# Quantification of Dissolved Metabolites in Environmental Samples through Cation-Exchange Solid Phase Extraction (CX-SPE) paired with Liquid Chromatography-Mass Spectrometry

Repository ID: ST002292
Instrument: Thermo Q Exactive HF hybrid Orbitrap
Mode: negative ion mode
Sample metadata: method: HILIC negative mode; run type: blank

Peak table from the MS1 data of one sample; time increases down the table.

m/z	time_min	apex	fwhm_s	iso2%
221.155	6.34	4.7e4	45	-
226.018	6.35	1.8e5	18	-
199.007	6.35	8.5e4	25	-
137.024	6.37	6.7e4	15	-
225.077	6.37	5.4e4	33	-
96.984	6.39	1.9e5	256	-
120.045	6.39	9.7e4	20	-
185.045	6.39	7.8e4	67	-
163.062	6.40	4.1e5	4	-
116.928	6.40	3.9e5	63	-
147.067	6.40	3.8e5	4	-
159.067	6.40	3.7e5	4	-
136.051	6.40	3.7e5	4	-
150.067	6.40	3.4e5	4	-
134.035	6.40	3.3e5	5	-
68.013	6.40	3.1e5	5	-
122.035	6.40	3.0e5	4	-
186.078	6.40	2.9e5	4	-
82.029	6.40	2.9e5	7	-
110.035	6.40	2.6e5	6	-
162.067	6.40	2.6e5	4	-
124.051	6.40	2.3e5	6	-
189.078	6.40	2.2e5	4	-
175.062	6.40	2.2e5	4	-
135.067	6.40	2.2e5	5	-
90.009	6.40	2.1e5	3	-
146.072	6.40	2.1e5	6	-
96.056	6.40	2.1e5	4	-
173.083	6.40	2.0e5	4	-
66.009	6.40	2.0e5	6	-
144.056	6.40	2.0e5	4	-
138.067	6.40	2.0e5	4	-
198.078	6.40	1.9e5	4	-
177.078	6.40	1.9e5	4	-
95.024	6.40	1.9e5	5	-
162.078	6.40	1.7e5	7	-
123.067	6.40	1.6e5	5	-
116.024	6.40	1.6e5	5	-
93.008	6.40	1.6e5	4	-
99.019	6.40	1.6e5	35	-
108.019	6.40	1.6e5	8	-
121.040	6.40	1.5e5	4	-
108.056	6.40	1.5e5	5	-
161.083	6.40	1.5e5	6	-
65.997	6.40	1.5e5	10	-
149.046	6.40	1.4e5	6	-
134.072	6.40	1.4e5	5	-
161.046	6.40	1.3e5	4	-
202.073	6.40	1.3e5	6	-
119.061	6.40	1.3e5	4	-
89.013	6.40	1.3e5	4	-
174.078	6.40	1.3e5	6	-
201.077	6.40	1.2e5	6	-
190.073	6.40	1.1e5	6	-
225.090	6.40	1.1e5	5	-
160.051	6.40	1.1e5	6	-
200.094	6.40	1.0e5	6	-
135.056	6.40	1.0e5	6	-
203.094	6.40	9.6e4	7	-
146.035	6.40	9.6e4	6	-
111.019	6.40	9.5e4	7	-
188.094	6.40	9.3e4	7	-
183.067	6.40	9.3e4	12	-
133.040	6.40	9.1e4	4	-
158.047	6.40	9.0e4	4	-
191.094	6.40	8.9e4	5	-
104.024	6.40	8.9e4	6	-
188.057	6.40	8.7e4	8	-
152.046	6.40	8.4e4	4	-
151.062	6.40	7.9e4	5	-
160.062	6.40	7.9e4	8	-
165.078	6.40	7.3e4	5	-
76.987	6.40	7.1e4	5	-
134.059	6.40	6.4e4	4	-
158.072	6.40	6.4e4	6	-
218.105	6.40	6.3e4	6	-
117.045	6.40	5.9e4	15	-
237.090	6.40	5.7e4	3	-
243.100	6.40	5.6e4	30	-
201.089	6.40	5.5e4	12	-
150.030	6.40	5.0e4	20	-
179.057	6.40	4.8e4	18	-
215.093	6.40	4.7e4	11	-
206.010	6.40	4.7e4	26	-
94.997	6.40	4.7e4	21	-
67.029	6.42	1.1e5	5	-
69.008	6.42	9.9e4	5	-
216.089	6.42	9.0e4	6	-
127.050	6.42	6.7e4	12	-
139.051	6.42	6.4e4	20	-
84.019	6.42	6.4e4	5	-
123.019	6.42	4.9e4	41	-
188.004	6.44	3.8e5	21	-
164.035	6.44	3.7e5	21	-
275.093	6.44	6.0e4	27	-
61.003	6.47	5.7e4	15	-
167.053	6.48	1.3e5	6	-
191.511	6.50	1.3e5	28	-
214.082	6.50	1.2e5	12	-
172.991	6.53	3.5e5	13	-
156.056	6.53	8.9e4	4	-
228.089	6.53	6.9e4	12	-
199.062	6.53	5.1e4	7	-
218.105	6.53	5.1e4	10	-
192.007	6.55	6.1e4	23	-
173.002	6.58	6.8e4	12	-
79.029	6.58	6.0e4	14	-
149.060	6.59	1.5e5	23	-
215.129	6.59	1.1e5	28	-
188.939	6.59	7.4e4	70	-
214.018	6.59	6.8e4	9	-
109.051	6.59	5.1e4	15	-
167.053	6.61	1.3e5	9	-
107.060	6.61	9.5e4	23	-
61.027	6.61	5.2e4	16	-
193.050	6.66	3.8e5	24	-
122.035	6.66	1.6e5	12	-
164.046	6.66	7.1e4	11	-
174.067	6.66	5.8e4	15	-
197.009	6.66	4.8e4	21	-
162.960	6.67	5.7e4	71	-
269.042	6.67	4.6e4	13	-
355.099	6.69	1.3e5	70	-
194.940	6.69	5.4e4	42	-
231.034	6.69	5.3e4	13	-
113.060	6.69	5.0e4	70	-
421.170	6.69	4.8e4	40	-
79.956	6.70	2.6e5	14	-
155.946	6.70	5.7e4	17	-
66.009	6.72	1.7e5	16	-
69.008	6.72	7.9e4	14	-
152.046	6.72	5.7e4	18	-
184.485	6.75	6.1e4	13	-
135.042	6.75	4.6e4	18	-
189.992	6.77	1.0e5	15	-
229.018	6.77	6.1e4	16	-
112.040	6.77	5.3e4	30	-
157.025	6.78	2.0e5	11	-
272.019	6.78	1.7e5	69	-
183.983	6.80	3.0e5	19	-
61.003	6.80	1.0e5	4	-
312.012	6.80	7.1e4	60	-
378.146	6.80	6.2e4	62	-
169.098	6.82	3.0e5	180	-
208.935	6.82	2.1e5	58	-
232.925	6.82	1.3e5	56	-
174.954	6.82	8.8e4	40	-
161.002	6.83	1.1e5	10	-
173.957	6.85	1.2e5	41	-
184.001	6.85	9.2e4	12	-
286.913	6.85	9.0e4	36	-
156.066	6.85	7.6e4	14	-
61.027	6.85	5.1e4	7	-
167.053	6.86	1.5e5	23	-
120.056	6.88	3.2e5	5	-
121.051	6.88	3.0e5	5	-
163.062	6.88	2.2e5	4	-
131.036	6.88	2.0e5	14	-
148.051	6.88	2.0e5	5	-
133.051	6.88	1.9e5	5	-
159.067	6.88	1.7e5	6	-
175.062	6.88	1.5e5	4	-
162.067	6.88	1.2e5	5	-
173.083	6.88	1.0e5	4	-
119.061	6.88	8.8e4	4	-
147.029	6.88	4.9e4	25	-
200.057	6.88	4.8e4	23	-
92.024	6.89	3.8e5	5	-
145.051	6.89	3.7e5	6	-
198.989	6.89	1.7e5	16	-
284.981	6.89	5.1e4	9	-
139.998	6.91	1.5e5	12	-
110.071	6.91	7.9e4	88	-
79.956	6.92	3.7e5	6	-
126.904	6.92	6.0e4	9	-
71.013	6.92	5.7e4	73	-
136.991	6.94	1.5e5	124	-
167.002	6.94	8.0e4	18	-
139.014	6.94	7.6e4	16	-
88.987	6.94	7.0e4	36	-
460.069	6.97	1.0e5	8	-
670.154	6.97	8.8e4	10	-
227.653	6.97	7.7e4	17	-
124.971	6.97	7.5e4	56	-
170.082	6.97	5.8e4	8	-
167.836	6.97	5.3e4	20	-
61.115	6.99	2.6e5	21	-
181.991	6.99	1.2e5	12	-
423.998	6.99	6.1e4	14	-
61.010	6.99	5.7e4	17	-
212.018	6.99	5.0e4	80	-
93.034	7.00	3.8e5	14	-
189.491	7.00	3.6e5	12	-
118.029	7.00	2.4e5	11	-
155.988	7.00	2.0e5	12	-
148.952	7.00	1.7e5	113	-
134.894	7.00	1.6e5	17	-
199.274	7.00	1.4e5	12	-
152.002	7.00	1.2e5	18	-
64.000	7.00	9.3e4	20	-
